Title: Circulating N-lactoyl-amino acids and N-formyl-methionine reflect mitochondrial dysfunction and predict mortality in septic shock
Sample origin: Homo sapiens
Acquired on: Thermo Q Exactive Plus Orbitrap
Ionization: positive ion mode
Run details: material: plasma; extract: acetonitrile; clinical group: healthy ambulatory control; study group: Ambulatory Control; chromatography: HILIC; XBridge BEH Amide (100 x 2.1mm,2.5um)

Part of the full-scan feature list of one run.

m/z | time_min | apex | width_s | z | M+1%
195.088 | 3.99 | 3.6e4 | 19 | - | -
216.077 | 3.99 | 2.7e4 | 6 | - | -
130.930 | 3.99 | 2.5e4 | 15 | - | -
160.133 | 4.01 | 2.8e5 | 7 | 1 | 9
104.992 | 4.01 | 1.7e5 | 15 | - | -
364.978 | 4.01 | 1.0e5 | 5 | - | -
309.016 | 4.01 | 8.3e4 | 5 | - | -
409.149 | 4.01 | 5.6e4 | 6 | - | -
251.128 | 4.01 | 4.6e4 | 7 | - | -
181.097 | 4.01 | 3.5e4 | 8 | - | -
200.103 | 4.01 | 3.3e4 | 9 | - | -
489.133 | 4.01 | 3.3e4 | 7 | - | -
146.060 | 4.03 | 6.9e5 | 4 | - | -
307.019 | 4.03 | 2.5e5 | 5 | - | -
244.154 | 4.03 | 2.4e5 | 7 | 1 | 19
380.255 | 4.03 | 1.1e5 | 13 | - | -
157.076 | 4.05 | 3.5e5 | 6 | - | -
175.086 | 4.05 | 3.2e5 | 6 | - | -
265.035 | 4.05 | 2.9e5 | 7 | - | -
199.001 | 4.05 | 2.6e5 | 5 | - | -
158.084 | 4.05 | 2.4e5 | 6 | - | -
589.301 | 4.05 | 1.8e5 | 7 | 1 | 42
144.982 | 4.05 | 1.1e5 | 48 | - | -
467.152 | 4.05 | 9.9e4 | 9 | - | -
462.196 | 4.05 | 9.8e4 | 9 | - | -
200.997 | 4.05 | 9.6e4 | 5 | - | -
190.097 | 4.05 | 7.8e4 | 7 | - | -
173.071 | 4.05 | 7.4e4 | 8 | - | -
533.091 | 4.05 | 7.2e4 | 8 | - | -
355.004 | 4.05 | 7.0e4 | 8 | - | -
145.076 | 4.05 | 6.5e4 | 13 | - | -
491.106 | 4.05 | 5.4e4 | 6 | - | -
146.980 | 4.05 | 5.2e4 | 30 | - | -
759.162 | 4.05 | 4.1e4 | 5 | - | -
195.121 | 4.05 | 3.4e4 | 43 | - | -
164.047 | 4.05 | 2.4e4 | 5 | - | -
130.065 | 4.07 | 6.6e5 | 6 | - | -
206.095 | 4.07 | 4.3e5 | 6 | - | -
475.132 | 4.07 | 4.1e5 | 7 | 1 | 22
170.060 | 4.07 | 3.8e5 | 6 | - | -
